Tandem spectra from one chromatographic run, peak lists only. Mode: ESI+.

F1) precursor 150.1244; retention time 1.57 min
m/z=116.931, I=21
m/z=117.070, I=9
m/z=120.080, I=17
m/z=121.082, I=10
m/z=121.941, I=9
m/z=122.102, I=9
m/z=134.097, I=54
m/z=135.030, I=10
m/z=135.105, I=100
m/z=136.106, I=9

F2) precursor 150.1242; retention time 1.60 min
m/z=92.057, I=14
m/z=104.052, I=21
m/z=120.078, I=30
m/z=121.088, I=16
m/z=122.095, I=16
m/z=134.097, I=80
m/z=135.104, I=100
m/z=136.108, I=48
m/z=139.947, I=15
m/z=150.128, I=30

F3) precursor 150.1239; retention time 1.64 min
m/z=78.949, I=19
m/z=91.055, I=27
m/z=93.057, I=16
m/z=120.080, I=41
m/z=132.082, I=19
m/z=134.096, I=58
m/z=134.942, I=16
m/z=135.104, I=100
m/z=136.107, I=18
m/z=137.115, I=16

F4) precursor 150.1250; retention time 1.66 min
m/z=90.976, I=9
m/z=107.079, I=9
m/z=115.053, I=9
m/z=118.063, I=12
m/z=120.080, I=34
m/z=124.076, I=9
m/z=134.096, I=67
m/z=135.103, I=100
m/z=136.106, I=20
m/z=150.127, I=30

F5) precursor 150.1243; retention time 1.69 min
m/z=91.056, I=8
m/z=92.048, I=10
m/z=116.933, I=9
m/z=118.072, I=9
m/z=120.081, I=16
m/z=121.162, I=11
m/z=134.097, I=44
m/z=135.104, I=100
m/z=136.110, I=15
m/z=150.127, I=19

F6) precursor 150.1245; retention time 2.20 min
m/z=106.067, I=18
m/z=107.071, I=18
m/z=118.067, I=30
m/z=120.082, I=33
m/z=134.097, I=73
m/z=134.942, I=25
m/z=135.106, I=100
m/z=138.088, I=16
m/z=143.987, I=15
m/z=148.110, I=16

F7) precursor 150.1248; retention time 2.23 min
m/z=106.069, I=11
m/z=107.076, I=11
m/z=108.083, I=8
m/z=120.080, I=16
m/z=121.086, I=9
m/z=122.082, I=8
m/z=133.033, I=10
m/z=134.097, I=39
m/z=135.105, I=100
m/z=136.109, I=11

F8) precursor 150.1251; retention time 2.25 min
m/z=83.904, I=13
m/z=93.070, I=14
m/z=108.083, I=15
m/z=120.084, I=25
m/z=121.027, I=13
m/z=121.088, I=15
m/z=123.096, I=14
m/z=134.097, I=35
m/z=135.105, I=100
m/z=150.129, I=16

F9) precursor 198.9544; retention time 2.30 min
m/z=134.942, I=31
m/z=138.953, I=61
m/z=140.961, I=33
m/z=142.970, I=25
m/z=150.956, I=47
m/z=156.965, I=100
m/z=158.969, I=30
m/z=174.972, I=44
m/z=176.982, I=28
m/z=194.993, I=33

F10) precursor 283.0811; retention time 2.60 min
m/z=119.035, I=12
m/z=136.063, I=100
m/z=137.065, I=23
m/z=147.005, I=9
m/z=162.088, I=11
m/z=180.913, I=9
m/z=197.018, I=9
m/z=211.942, I=10
m/z=212.055, I=9
m/z=239.946, I=9

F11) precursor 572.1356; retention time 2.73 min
m/z=136.063, I=24
m/z=152.058, I=100
m/z=153.037, I=18
m/z=157.062, I=21
m/z=185.092, I=16
m/z=237.006, I=19
m/z=353.123, I=16
m/z=457.877, I=23
m/z=515.290, I=16
m/z=566.461, I=16

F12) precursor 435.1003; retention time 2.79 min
m/z=127.086, I=18
m/z=129.102, I=24
m/z=136.063, I=100
m/z=161.055, I=18
m/z=173.139, I=19
m/z=216.089, I=28
m/z=327.929, I=16
m/z=333.085, I=19
m/z=346.000, I=17
m/z=353.915, I=20

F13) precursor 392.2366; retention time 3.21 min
m/z=119.876, I=64
m/z=144.102, I=100
m/z=250.174, I=64
m/z=255.142, I=69
m/z=272.178, I=67
m/z=291.027, I=67
m/z=326.704, I=93
m/z=328.687, I=70
m/z=362.738, I=83
m/z=389.124, I=84

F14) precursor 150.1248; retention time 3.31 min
m/z=107.072, I=6
m/z=116.933, I=8
m/z=117.061, I=8
m/z=118.070, I=7
m/z=120.080, I=38
m/z=121.082, I=6
m/z=134.097, I=34
m/z=135.105, I=100
m/z=136.108, I=27
m/z=150.126, I=28

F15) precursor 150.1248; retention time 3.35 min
m/z=95.070, I=5
m/z=97.019, I=6
m/z=106.066, I=5
m/z=116.931, I=5
m/z=117.060, I=6
m/z=120.081, I=15
m/z=121.085, I=6
m/z=134.097, I=76
m/z=135.105, I=100
m/z=136.109, I=15

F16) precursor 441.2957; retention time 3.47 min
m/z=116.071, I=57
m/z=134.068, I=10
m/z=157.174, I=10
m/z=159.086, I=11
m/z=185.167, I=100
m/z=186.168, I=14
m/z=213.161, I=50
m/z=214.162, I=21
m/z=229.154, I=23
m/z=346.930, I=11

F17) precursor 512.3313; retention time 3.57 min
m/z=116.072, I=46
m/z=143.118, I=15
m/z=171.112, I=100
m/z=185.134, I=14
m/z=199.186, I=11
m/z=229.156, I=21
m/z=239.178, I=19
m/z=256.181, I=12
m/z=284.197, I=51
m/z=285.199, I=14

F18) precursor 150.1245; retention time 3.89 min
m/z=108.080, I=11
m/z=116.931, I=11
m/z=119.069, I=6
m/z=120.081, I=32
m/z=134.096, I=71
m/z=135.104, I=100
m/z=136.107, I=37
m/z=138.086, I=6
m/z=148.113, I=6
m/z=150.128, I=24

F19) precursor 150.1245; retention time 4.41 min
m/z=95.074, I=4
m/z=103.059, I=5
m/z=106.066, I=5
m/z=117.071, I=4
m/z=119.072, I=7
m/z=120.082, I=8
m/z=124.074, I=4
m/z=134.097, I=36
m/z=135.105, I=100
m/z=136.108, I=7

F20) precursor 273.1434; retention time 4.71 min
m/z=107.085, I=49
m/z=109.101, I=57
m/z=124.005, I=53
m/z=146.058, I=49
m/z=161.132, I=62
m/z=204.120, I=62
m/z=214.045, I=44
m/z=222.138, I=42
m/z=235.128, I=65
m/z=244.137, I=100

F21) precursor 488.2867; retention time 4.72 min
m/z=141.025, I=20
m/z=171.100, I=23
m/z=209.135, I=18
m/z=230.926, I=20
m/z=249.158, I=19
m/z=349.065, I=24
m/z=377.200, I=19
m/z=379.065, I=21
m/z=413.267, I=100
m/z=470.292, I=71

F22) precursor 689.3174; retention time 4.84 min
m/z=109.098, I=20
m/z=137.094, I=30
m/z=161.058, I=26
m/z=207.111, I=17
m/z=211.133, I=39
m/z=253.163, I=22
m/z=346.213, I=24
m/z=347.224, I=100
m/z=348.219, I=23
m/z=449.141, I=21

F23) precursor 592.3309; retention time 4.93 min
m/z=104.107, I=100
m/z=123.041, I=77
m/z=182.107, I=86
m/z=184.071, I=86
m/z=209.084, I=92
m/z=296.153, I=87
m/z=448.236, I=76
m/z=462.265, I=83
m/z=516.262, I=89
m/z=574.335, I=100

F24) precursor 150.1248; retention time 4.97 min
m/z=91.051, I=4
m/z=106.064, I=6
m/z=107.087, I=4
m/z=119.070, I=5
m/z=120.081, I=33
m/z=134.096, I=66
m/z=135.104, I=100
m/z=136.107, I=11
m/z=139.061, I=3
m/z=148.112, I=4

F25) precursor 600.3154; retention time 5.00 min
m/z=104.111, I=28
m/z=110.104, I=18
m/z=151.111, I=18
m/z=184.072, I=100
m/z=293.171, I=34
m/z=319.182, I=17
m/z=321.176, I=17
m/z=388.967, I=18
m/z=493.126, I=17
m/z=600.318, I=29

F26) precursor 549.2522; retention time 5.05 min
m/z=107.969, I=41
m/z=113.102, I=42
m/z=184.074, I=47
m/z=234.086, I=42
m/z=304.194, I=37
m/z=368.970, I=37
m/z=380.349, I=41
m/z=423.250, I=36
m/z=425.936, I=35
m/z=547.254, I=100

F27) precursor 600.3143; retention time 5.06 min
m/z=104.108, I=17
m/z=169.081, I=17
m/z=170.082, I=18
m/z=184.074, I=100
m/z=221.161, I=16
m/z=239.186, I=18
m/z=393.036, I=17
m/z=481.231, I=17
m/z=582.310, I=17
m/z=585.219, I=20

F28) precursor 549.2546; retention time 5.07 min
m/z=184.072, I=33
m/z=193.080, I=31
m/z=221.105, I=33
m/z=231.102, I=31
m/z=243.027, I=31
m/z=321.176, I=32
m/z=330.049, I=47
m/z=351.651, I=34
m/z=534.328, I=37
m/z=547.259, I=100

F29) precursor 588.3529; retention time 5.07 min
m/z=136.124, I=13
m/z=184.074, I=100
m/z=199.127, I=11
m/z=223.086, I=12
m/z=236.148, I=12
m/z=258.112, I=12
m/z=259.098, I=12
m/z=321.126, I=12
m/z=352.091, I=12
m/z=355.986, I=12

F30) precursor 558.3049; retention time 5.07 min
m/z=129.076, I=9
m/z=184.074, I=100
m/z=258.102, I=11
m/z=349.285, I=9
m/z=359.973, I=11
m/z=389.250, I=10
m/z=392.326, I=10
m/z=398.230, I=11
m/z=464.823, I=11
m/z=487.921, I=13

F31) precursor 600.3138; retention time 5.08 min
m/z=104.107, I=32
m/z=135.058, I=17
m/z=137.097, I=27
m/z=169.111, I=18
m/z=184.074, I=100
m/z=198.131, I=16
m/z=217.163, I=23
m/z=219.103, I=16
m/z=235.134, I=18
m/z=350.201, I=17

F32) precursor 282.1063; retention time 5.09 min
m/z=98.975, I=33
m/z=105.069, I=39
m/z=109.097, I=24
m/z=131.000, I=100
m/z=147.032, I=39
m/z=149.014, I=22
m/z=158.996, I=26
m/z=164.037, I=17
m/z=173.009, I=20
m/z=219.097, I=16

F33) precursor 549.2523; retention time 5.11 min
m/z=115.025, I=13
m/z=137.153, I=14
m/z=187.049, I=15
m/z=280.922, I=18
m/z=295.154, I=14
m/z=299.199, I=15
m/z=349.122, I=13
m/z=493.224, I=14
m/z=531.260, I=20
m/z=547.252, I=100

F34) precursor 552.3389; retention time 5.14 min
m/z=104.106, I=100
m/z=132.104, I=37
m/z=178.112, I=34
m/z=184.074, I=70
m/z=251.088, I=32
m/z=425.226, I=32
m/z=534.339, I=100
m/z=549.275, I=39
m/z=550.269, I=39
m/z=550.302, I=35

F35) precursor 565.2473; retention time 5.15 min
m/z=137.097, I=11
m/z=153.055, I=7
m/z=439.158, I=100
m/z=440.162, I=23
m/z=441.173, I=30
m/z=442.170, I=14
m/z=442.490, I=8
m/z=547.250, I=20
m/z=563.250, I=7
m/z=563.363, I=7

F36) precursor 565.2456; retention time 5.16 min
m/z=197.091, I=6
m/z=277.109, I=6
m/z=283.114, I=6
m/z=358.132, I=10
m/z=427.152, I=8
m/z=439.160, I=100
m/z=440.162, I=24
m/z=441.171, I=48
m/z=442.174, I=11
m/z=442.237, I=6

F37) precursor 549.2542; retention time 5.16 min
m/z=228.090, I=50
m/z=245.138, I=52
m/z=263.098, I=50
m/z=289.113, I=49
m/z=300.026, I=55
m/z=319.961, I=52
m/z=387.214, I=56
m/z=439.093, I=49
m/z=534.342, I=100
m/z=547.252, I=73

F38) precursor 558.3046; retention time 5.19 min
m/z=104.107, I=45
m/z=138.105, I=13
m/z=184.074, I=100
m/z=185.077, I=15
m/z=186.085, I=13
m/z=205.083, I=14
m/z=381.398, I=14
m/z=423.405, I=14
m/z=458.486, I=13
m/z=540.308, I=15

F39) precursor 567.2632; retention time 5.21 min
m/z=185.040, I=28
m/z=259.085, I=37
m/z=323.008, I=22
m/z=331.100, I=25
m/z=339.022, I=23
m/z=361.141, I=26
m/z=441.173, I=100
m/z=442.171, I=59
m/z=443.174, I=24
m/z=549.273, I=34

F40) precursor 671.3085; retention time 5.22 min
m/z=287.235, I=44
m/z=291.113, I=42
m/z=335.181, I=51
m/z=344.151, I=88
m/z=394.268, I=50
m/z=420.340, I=50
m/z=468.486, I=47
m/z=518.811, I=54
m/z=608.346, I=43
m/z=669.315, I=100

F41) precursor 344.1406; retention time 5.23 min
m/z=147.034, I=80
m/z=156.036, I=100
m/z=180.037, I=26
m/z=182.102, I=27
m/z=201.056, I=24
m/z=228.056, I=48
m/z=256.937, I=24
m/z=261.024, I=25
m/z=263.121, I=66
m/z=344.145, I=50

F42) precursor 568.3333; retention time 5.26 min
m/z=104.108, I=23
m/z=283.088, I=7
m/z=331.105, I=11
m/z=422.387, I=8
m/z=441.172, I=7
m/z=442.164, I=8
m/z=442.244, I=100
m/z=443.248, I=54
m/z=444.248, I=20
m/z=550.333, I=7

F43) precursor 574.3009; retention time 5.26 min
m/z=104.108, I=39
m/z=150.020, I=11
m/z=184.075, I=100
m/z=231.096, I=11
m/z=261.085, I=11
m/z=311.137, I=11
m/z=443.244, I=15
m/z=448.206, I=24
m/z=540.300, I=14
m/z=541.305, I=14

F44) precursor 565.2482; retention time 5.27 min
m/z=104.105, I=33
m/z=125.018, I=18
m/z=185.042, I=22
m/z=223.095, I=18
m/z=331.108, I=73
m/z=358.128, I=24
m/z=389.142, I=20
m/z=430.239, I=26
m/z=435.273, I=18
m/z=442.247, I=100

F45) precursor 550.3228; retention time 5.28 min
m/z=104.108, I=100
m/z=132.102, I=93
m/z=178.114, I=14
m/z=184.070, I=31
m/z=202.084, I=15
m/z=365.112, I=15
m/z=411.985, I=15
m/z=442.176, I=16
m/z=451.989, I=14
m/z=470.919, I=15

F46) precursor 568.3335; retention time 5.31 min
m/z=105.110, I=8
m/z=123.076, I=8
m/z=132.104, I=19
m/z=191.039, I=8
m/z=193.094, I=12
m/z=306.156, I=27
m/z=361.204, I=22
m/z=442.250, I=100
m/z=443.253, I=25
m/z=477.875, I=9

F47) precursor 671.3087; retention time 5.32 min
m/z=135.000, I=58
m/z=143.082, I=54
m/z=153.102, I=58
m/z=215.182, I=53
m/z=238.934, I=53
m/z=239.195, I=67
m/z=275.196, I=100
m/z=419.023, I=51
m/z=509.274, I=79
m/z=525.948, I=55

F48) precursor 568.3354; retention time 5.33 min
m/z=104.109, I=14
m/z=132.104, I=5
m/z=173.014, I=4
m/z=306.160, I=6
m/z=340.177, I=4
m/z=361.211, I=5
m/z=362.226, I=5
m/z=442.243, I=100
m/z=443.250, I=24
m/z=444.257, I=6

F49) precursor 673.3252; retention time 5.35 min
m/z=145.049, I=32
m/z=161.132, I=34
m/z=163.059, I=35
m/z=173.134, I=37
m/z=197.134, I=31
m/z=215.181, I=100
m/z=239.183, I=87
m/z=257.192, I=87
m/z=258.191, I=31
m/z=349.231, I=64

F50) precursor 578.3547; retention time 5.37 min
m/z=104.108, I=71
m/z=132.103, I=82
m/z=184.073, I=33
m/z=387.217, I=13
m/z=409.066, I=13
m/z=435.182, I=13
m/z=560.358, I=100
m/z=561.363, I=48
m/z=562.376, I=14
m/z=576.344, I=15

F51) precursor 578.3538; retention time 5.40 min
m/z=104.109, I=100
m/z=132.102, I=57
m/z=184.075, I=22
m/z=185.078, I=16
m/z=265.220, I=15
m/z=535.304, I=15
m/z=560.358, I=69
m/z=561.361, I=27
m/z=562.365, I=17
m/z=576.350, I=75

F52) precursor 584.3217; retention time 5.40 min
m/z=104.109, I=17
m/z=184.075, I=100
m/z=185.078, I=13
m/z=315.180, I=6
m/z=407.252, I=6
m/z=425.817, I=5
m/z=561.291, I=6
m/z=566.325, I=12
m/z=567.325, I=8
m/z=567.978, I=5

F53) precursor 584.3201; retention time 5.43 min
m/z=104.107, I=40
m/z=124.999, I=7
m/z=184.074, I=100
m/z=185.079, I=12
m/z=197.106, I=5
m/z=455.108, I=6
m/z=564.305, I=7
m/z=565.305, I=7
m/z=568.345, I=5
m/z=582.318, I=12

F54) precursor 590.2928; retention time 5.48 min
m/z=104.107, I=10
m/z=133.100, I=10
m/z=147.118, I=12
m/z=184.074, I=31
m/z=331.267, I=33
m/z=405.303, I=100
m/z=406.303, I=36
m/z=418.304, I=11
m/z=468.261, I=44
m/z=503.272, I=10

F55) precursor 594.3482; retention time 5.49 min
m/z=104.105, I=19
m/z=105.113, I=7
m/z=132.103, I=15
m/z=145.103, I=8
m/z=303.218, I=7
m/z=306.158, I=7
m/z=406.300, I=9
m/z=468.261, I=100
m/z=469.262, I=40
m/z=470.266, I=8

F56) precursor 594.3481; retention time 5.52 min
m/z=104.105, I=16
m/z=132.104, I=100
m/z=176.092, I=27
m/z=184.074, I=19
m/z=306.154, I=58
m/z=346.190, I=46
m/z=386.222, I=29
m/z=387.227, I=33
m/z=468.261, I=55
m/z=469.268, I=17

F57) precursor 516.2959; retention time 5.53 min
m/z=125.002, I=11
m/z=145.105, I=11
m/z=159.117, I=11
m/z=163.147, I=12
m/z=172.120, I=10
m/z=175.144, I=10
m/z=184.075, I=100
m/z=185.077, I=17
m/z=197.113, I=12
m/z=259.205, I=11

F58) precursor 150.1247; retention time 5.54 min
m/z=95.070, I=4
m/z=107.072, I=3
m/z=109.090, I=7
m/z=117.073, I=4
m/z=118.067, I=6
m/z=120.081, I=17
m/z=134.097, I=59
m/z=135.105, I=100
m/z=136.109, I=12
m/z=150.128, I=15

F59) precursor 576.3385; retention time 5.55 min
m/z=104.105, I=100
m/z=117.071, I=19
m/z=132.103, I=58
m/z=197.110, I=20
m/z=291.118, I=23
m/z=325.915, I=25
m/z=335.152, I=20
m/z=403.006, I=24
m/z=422.116, I=19
m/z=560.352, I=33

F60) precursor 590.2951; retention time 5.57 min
m/z=104.106, I=56
m/z=184.074, I=100
m/z=331.262, I=37
m/z=387.287, I=25
m/z=405.296, I=38
m/z=468.253, I=22
m/z=485.259, I=29
m/z=503.272, I=47
m/z=504.277, I=19
m/z=588.360, I=35

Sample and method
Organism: Acropora yongei
Acquired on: maXis
Preparation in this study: Coral tissue extracted in 70% methanol, amitriptyline standard added, methanol blanks on 96-well plates; UPLC C18 with maXis Q-TOF, positive ESI, data-dependent MS/MS.
Study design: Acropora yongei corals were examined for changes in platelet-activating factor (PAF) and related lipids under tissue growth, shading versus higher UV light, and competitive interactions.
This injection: extract: 70% methanol; method: C18 UPLC, positive ESI, maXis Q-TOF; material: coral tissue extract
Study: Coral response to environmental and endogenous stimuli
